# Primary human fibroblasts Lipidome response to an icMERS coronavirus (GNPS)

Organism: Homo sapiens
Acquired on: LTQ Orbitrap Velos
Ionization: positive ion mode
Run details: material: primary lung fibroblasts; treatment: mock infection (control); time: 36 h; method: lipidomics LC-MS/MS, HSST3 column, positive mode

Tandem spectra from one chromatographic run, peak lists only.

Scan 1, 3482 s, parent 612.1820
MZ,I(rel) [%]
357.0759,100
355.1535,74
356.1269,62
579.2175,10
373.1297,7
281.0907,6
221.1030,5
595.2433,5
357.8205,5
283.0960,4
371.1332,4
372.1507,3
578.2798,3
282.0918,3
594.4316,3
223.0918,2
267.0098,2

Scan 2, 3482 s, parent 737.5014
MZ,I(rel) [%]
368.3520,100
184.0732,19
123.1168,16
311.2942,7
185.0768,6
186.0775,5
394.3672,5
116.1069,4
146.9818,3
328.3203,3
102.0915,2

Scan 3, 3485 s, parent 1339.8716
MZ,I(rel) [%]
774.8097,100
880.0382,41
919.8691,35
795.0831,28
1262.8069,27
713.5475,26
769.6829,25
1320.7729,23
1242.3103,23
566.8723,22
639.5630,21
1105.1973,21
980.1973,19
772.5973,19
569.6285,19
1078.9060,18
691.6656,18
1322.0012,17
788.6879,17
1304.1597,17
978.6473,15
929.0571,15
1010.2283,15
1049.0344,15
1277.9281,14
954.9167,14
890.4746,14
1096.9437,12
632.8274,12
693.8690,12
1039.0841,10
1267.1083,10
1068.0500,10
949.6251,8
1180.6533,7
1092.4821,7

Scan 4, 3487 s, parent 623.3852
MZ,I(rel) [%]
511.2603,100
567.3223,29
455.1976,25
623.3839,3
399.1348,3

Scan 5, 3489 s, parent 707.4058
MZ,I(rel) [%]
351.3445,100
690.3042,71
322.0385,31
184.0339,29
333.3445,28
565.6642,13
688.7762,7
566.6387,7
351.9920,4
564.6818,3
184.9918,3
651.5536,3
583.6582,3
691.0652,2
367.3423,2
609.6548,2

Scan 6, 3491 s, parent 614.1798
MZ,I(rel) [%]
357.0672,100
359.0652,59
358.0676,45
287.0063,28
356.0706,27
223.0804,22
149.0448,22
301.0585,22
355.0694,20
221.0839,18
241.0908,14
285.0094,14
283.0480,11
239.0947,11
151.0415,11
419.0320,11
222.0849,10
404.9807,10
299.0612,9
422.9908,9
286.0090,9
289.0042,8
300.0619,8
240.0949,8
288.0062,8
417.0334,7
167.0555,7
402.9816,7
303.0567,6
420.9934,6
302.0595,6
418.0338,5
150.0436,5
281.0511,5
421.9927,5
403.9815,4

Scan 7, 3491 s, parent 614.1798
MZ,I(rel) [%]
357.1172,100
359.1039,67
358.1141,49
356.1480,26
355.1298,17
581.2339,12
597.0961,10
373.1306,5
283.0616,5
223.1087,4
374.1927,3
375.1847,3
221.1005,3
281.1415,2
284.0357,2
222.1494,2
580.4026,2
285.0836,2

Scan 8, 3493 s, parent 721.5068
MZ,I(rel) [%]
184.1018,100
663.5640,37
185.0649,16
186.0076,3
705.6564,2

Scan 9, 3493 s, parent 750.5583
MZ,I(rel) [%]
184.0731,100
707.4965,31
186.0768,22
185.0766,21
164.0085,16
120.9667,12
587.5395,11
419.8866,8
495.2478,8
402.6533,7
383.1263,7
478.6586,7
719.9045,7
599.9118,7
707.7278,7
170.9209,6
520.3153,6
609.5233,6
90.0575,6
644.7281,6
223.9678,6
249.8584,6
112.8552,6
218.8233,6
114.9584,5
218.8118,5

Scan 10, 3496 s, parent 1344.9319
MZ,I(rel) [%]
1100.9449,100
1039.0770,89
1327.0853,67
761.9901,42
776.6976,39
1054.4156,36
1233.0944,35
908.1729,32
655.8306,29
323.1130,29
583.3101,27
1255.7159,27
1314.1667,23
805.9520,21
1245.0046,19
1261.3030,19
459.3946,10

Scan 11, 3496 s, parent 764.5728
MZ,I(rel) [%]
378.3705,100
184.0838,96
387.3525,46
579.7112,32
185.0424,31
746.7321,25
663.5781,24
406.4194,22
623.6760,20
186.0811,10
379.3214,7
578.6624,6
746.1279,5
720.7327,4
404.4298,4
392.3279,3
640.7290,3
577.7050,2
510.3910,2
747.4966,2
359.3914,2
584.9454,2

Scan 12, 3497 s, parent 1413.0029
MZ,I(rel) [%]
1330.3066,100
1354.2535,87
699.9264,87
971.6444,86
1290.1595,79
875.8525,44
610.4380,42
1168.3223,42
1273.4585,40
856.9497,39
527.9966,35
728.8474,33
577.7769,29
1365.1440,24
480.2099,20

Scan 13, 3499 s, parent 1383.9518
MZ,I(rel) [%]
820.8141,100
1368.1594,96
665.8733,88
1182.4641,70
1299.5931,60
1052.1082,57
1001.3114,51
1342.3923,51
1288.0554,41
1284.3411,39
599.9980,35
1183.8948,33
483.4242,32
1181.8207,30
665.2206,28
1092.5231,28
449.3618,27
565.0148,26
1075.2725,22
288.7679,21
1202.0182,20
814.9320,19
1022.0522,9

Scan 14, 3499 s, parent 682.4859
MZ,I(rel) [%]
665.5963,100
664.7548,72
666.2011,17
663.7021,15
301.2644,13
185.1592,12
662.8408,11
546.5878,11
354.3882,11
484.5847,10
535.5849,10
556.5440,10
400.4600,10
352.7323,9
416.7992,9
626.7327,9
457.4905,9
646.7853,8
322.3498,8
638.5231,7
623.0587,7
673.6653,7
650.4643,7
201.1522,7
304.3668,6
411.3162,6
551.8940,6
592.7684,6
523.7413,5
246.2058,5
358.3087,5
520.6040,5
549.8212,4
562.6737,4
340.3268,4
647.6167,4

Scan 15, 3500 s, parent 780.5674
MZ,I(rel) [%]
393.3585,100
639.7052,95
392.3718,72
394.3535,52
388.3697,41
762.8148,37
389.3578,25
387.3742,20
638.8219,13
391.3265,9
761.7632,7
637.7463,7
390.3766,5
721.7573,4
184.0546,3
419.4157,3
418.4928,3
395.3016,3
365.3649,3

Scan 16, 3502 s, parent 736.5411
MZ,I(rel) [%]
184.0730,100
294.3149,49
295.3184,47
185.0767,21
551.3259,17
607.3923,10
296.3215,9
186.0773,9
495.2693,6
124.9997,3

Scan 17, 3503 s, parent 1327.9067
MZ,I(rel) [%]
664.6001,100
663.5868,57
665.5055,44
608.5955,31
496.3900,20
607.5137,19
552.4052,15
495.4364,13
551.4998,12
609.6180,11
553.3378,10
440.3657,8
760.7396,6
497.4355,6
327.3014,5
666.6996,3
1037.0085,3
439.4105,3
328.3787,3
554.1107,2

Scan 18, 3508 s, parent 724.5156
MZ,I(rel) [%]
681.6420,100
665.6499,62
364.3840,29
664.6488,29
706.7618,13
184.1014,11
361.3349,11
386.4511,8
706.0869,8
663.6157,6
599.7898,6
707.9452,5
186.1795,5
609.6290,4
608.6427,4
561.7183,4
601.7227,4
459.3987,3
583.6982,3
668.7394,3
600.7708,3
312.1067,2

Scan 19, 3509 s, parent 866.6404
MZ,I(rel) [%]
184.0300,100
681.8007,74
848.8826,34
611.6863,32
506.4669,29
204.1467,19
185.0156,14
807.7329,10
847.9823,10
806.8326,8
203.1266,7
542.5770,7
849.9634,7
641.6334,6
186.1079,6
808.8070,5
474.5093,5
805.9886,5
840.6565,4
768.8563,4
817.3740,4
490.5320,4
819.7887,4
584.8602,4
784.7339,4
249.1721,3
563.9663,3
655.7075,3
754.9727,3
493.5605,3
777.6213,3
478.5562,3
517.5040,3
822.0592,3
504.5401,3
288.1631,2

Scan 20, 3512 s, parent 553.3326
MZ,I(rel) [%]
497.2720,100
496.2690,29
553.3347,28
441.2094,19
440.2072,10

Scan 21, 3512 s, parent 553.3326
MZ,I(rel) [%]
497.3956,100
496.4140,92
495.4327,11
498.2724,3

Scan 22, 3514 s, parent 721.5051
MZ,I(rel) [%]
184.0334,100
580.6768,50
579.6443,27
185.1417,6
663.6864,3

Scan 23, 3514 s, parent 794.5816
MZ,I(rel) [%]
184.0110,100
653.7117,99
526.4849,25
735.7612,15
663.6621,5
654.5984,5
184.9356,3
776.7524,3
508.5373,3

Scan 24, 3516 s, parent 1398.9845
MZ,I(rel) [%]
604.2850,100
1095.6237,87
1110.1671,74
808.0715,58
1193.0032,53
330.0346,49
896.2427,48
794.7281,46
514.1774,45
966.9790,39
1295.5665,38
596.3147,37
649.6949,30
762.7632,30
1313.2502,29
1365.0902,26
1309.7946,26
1111.6786,20
735.6248,19
1212.0864,17
785.1537,17
1091.9076,14
462.7217,13

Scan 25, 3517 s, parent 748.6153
MZ,I(rel) [%]
184.0726,100
185.0421,22
607.6597,13
186.0519,8
624.7055,3

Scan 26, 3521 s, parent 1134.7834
MZ,I(rel) [%]
1076.9946,100
1116.7886,71
972.9075,40
937.7972,39
648.8442,38
686.6626,38
1058.4224,36
630.6277,34
1080.9829,33
654.5312,31
805.8453,29
1082.2308,26
1074.9470,26
498.3665,25
503.4528,23
530.5167,22
476.5119,22
1105.9872,22
525.1925,21
864.8800,20
814.1115,19
565.5090,17
427.0137,15
509.2698,15
647.8689,14
674.8713,13
540.3420,12
899.6609,12
1102.8723,12
484.4431,12
541.5037,12
855.2338,11
518.2424,10
896.1472,9
507.3122,9
533.6631,9

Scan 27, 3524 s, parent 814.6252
MZ,I(rel) [%]
184.0536,100
629.7574,24
185.0010,16
796.9250,7
186.1059,6
755.7048,2

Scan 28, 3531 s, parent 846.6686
MZ,I(rel) [%]
661.8073,100
705.6539,76
184.0727,63
787.7129,44
788.7729,30
828.8569,25
829.9695,13
591.7444,11
786.8077,9
283.2841,8
564.3417,7
684.8367,6
590.7285,6
663.7626,6
552.5563,5
810.8646,5
827.9866,4
507.5320,4
521.4836,4
659.5210,4
660.5924,3
508.5666,3
800.8318,3
562.4903,3
818.9570,3
662.9609,3
601.6923,3
549.6281,3
307.2111,3
550.6959,3
691.6539,3
759.9569,2
506.7113,2
716.7495,2
772.8749,2
687.9615,2

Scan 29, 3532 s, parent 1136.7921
MZ,I(rel) [%]
1119.0450,100
1077.1058,30
874.9905,24
975.0903,20
994.5150,18
1049.2579,18
919.0475,17
433.2448,17
948.9771,15
1031.8755,12
796.5295,12
864.7345,11
529.4036,11
614.8759,11
486.4006,11
270.2998,11
1101.5416,9
580.7092,9
645.7870,9
526.3818,9
498.6035,9
514.4301,9
632.9089,8
510.3186,8
666.7396,8
448.2314,7
999.1471,7
892.8485,7
472.3136,6
669.5669,6
1107.0408,6
560.4314,6
648.6870,5
581.7126,5
534.6066,5
556.5500,5

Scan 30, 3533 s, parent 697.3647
MZ,I(rel) [%]
323.3596,100
680.4484,64
340.0628,25
305.3744,17
679.8159,16
678.8464,7
566.7239,4

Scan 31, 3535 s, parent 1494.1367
MZ,I(rel) [%]
184.0730,100
606.5517,21
605.5455,20
607.5534,11
124.9997,6
109.1014,5
97.1011,4
185.0739,4
1244.2491,3
265.2517,3
106.8856,3
415.7684,3
433.6908,3
1159.5927,3
1096.4033,3
879.9606,2
300.1411,2
965.1373,2
164.1930,2
814.8475,2
135.1161,2
446.5080,2
376.2489,2
789.8489,2
578.0043,2
446.4504,2

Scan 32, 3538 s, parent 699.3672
MZ,I(rel) [%]
682.4420,100
323.3523,72
681.6424,37
324.3499,36
325.3949,30
342.0580,21
340.0499,19
305.3674,14
341.0569,13
680.5742,12
306.3109,5
568.7666,4
641.7334,4
280.3269,3
567.8187,2

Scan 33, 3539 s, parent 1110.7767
MZ,I(rel) [%]
498.4969,100
1093.0955,88
1094.1938,57
1049.0522,46
1065.9150,34
872.7791,33
906.8107,31
717.6719,29
876.9658,28
1052.0042,25
1057.0760,23
549.3576,23
309.1657,22
1079.0481,21
542.5679,20
720.6523,19
568.7010,18
1050.9882,18
714.9687,18
990.8008,17
482.3801,17
309.8664,17
499.1498,17
484.2875,17
453.4351,16
802.8849,16
752.9615,15
949.9906,15
973.1355,13
536.6239,13
949.1422,13
606.6357,12
826.7007,12
622.8444,12
496.4730,12
805.7494,12

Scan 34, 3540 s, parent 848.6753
MZ,I(rel) [%]
707.7079,100
789.6278,35
184.0141,28
830.8530,11
790.7614,8
663.7250,7
665.7161,5
788.7812,3
831.8156,3
785.6615,3
812.9753,3
662.9585,3

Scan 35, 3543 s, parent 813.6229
MZ,I(rel) [%]
184.0873,100
754.7159,28
185.0581,18
795.7419,13
628.6484,10
753.7810,8
185.9639,3
630.6894,3

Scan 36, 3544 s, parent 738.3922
MZ,I(rel) [%]
695.6058,100
378.3077,96
558.7485,48
720.7385,36
665.4786,26
361.2979,26
663.4297,25
720.0017,19
597.7177,16
614.6969,15
721.7377,14
576.9252,13
482.5339,13
236.2450,12
311.3070,11
551.6672,9
680.6978,8
560.6923,8
664.2501,8
184.1233,8
264.3080,7
679.7034,7
703.7437,7
613.8211,6
607.2672,6
400.3642,5
640.7773,5
509.5551,5
575.7601,5
379.4108,4
381.4496,4
546.8745,4
661.1520,4
682.6790,4
609.6526,4
368.3813,3

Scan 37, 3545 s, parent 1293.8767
MZ,I(rel) [%]
1091.1044,100
1276.2559,49
604.7126,42
928.9836,28
586.7274,25
1234.4662,18
661.8709,17
963.8177,14
783.8694,12
864.7676,12
1262.3000,12
965.4900,10
1140.3853,10
656.6926,10
766.7753,9
1112.0847,8
585.4116,8
658.4124,7
1037.8258,6
1236.3291,6
1275.0873,6
1064.2280,6
1081.9508,6
1235.1259,6
1009.1948,5
309.3109,5
1278.1693,5
1150.3048,5
774.0664,5
1096.5453,5
1258.5667,4
1127.7792,4
528.0854,4
1060.7622,4
664.4412,4
651.0505,4

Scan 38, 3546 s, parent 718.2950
MZ,I(rel) [%]
577.6497,100
379.3285,88
378.3433,83
184.0658,55
699.6868,32
340.3405,21
700.6992,17
380.3199,16
339.3715,16
393.3368,8
392.3767,7
478.3824,5
341.3326,4
576.7350,4
365.3026,4
364.3329,3
586.7509,2
184.8787,2

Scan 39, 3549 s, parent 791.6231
MZ,I(rel) [%]
184.0529,100
185.0599,41
611.7142,41
186.0502,29
610.7108,13
629.6913,11
262.3231,6
613.8018,5
187.1477,4
263.3004,4
628.8195,4
265.2546,3
612.7383,2

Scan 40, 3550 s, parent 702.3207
MZ,I(rel) [%]
364.3186,100
339.3564,25
684.6675,22
392.3689,12
390.3455,8
584.7095,5
683.8163,5
685.6588,2
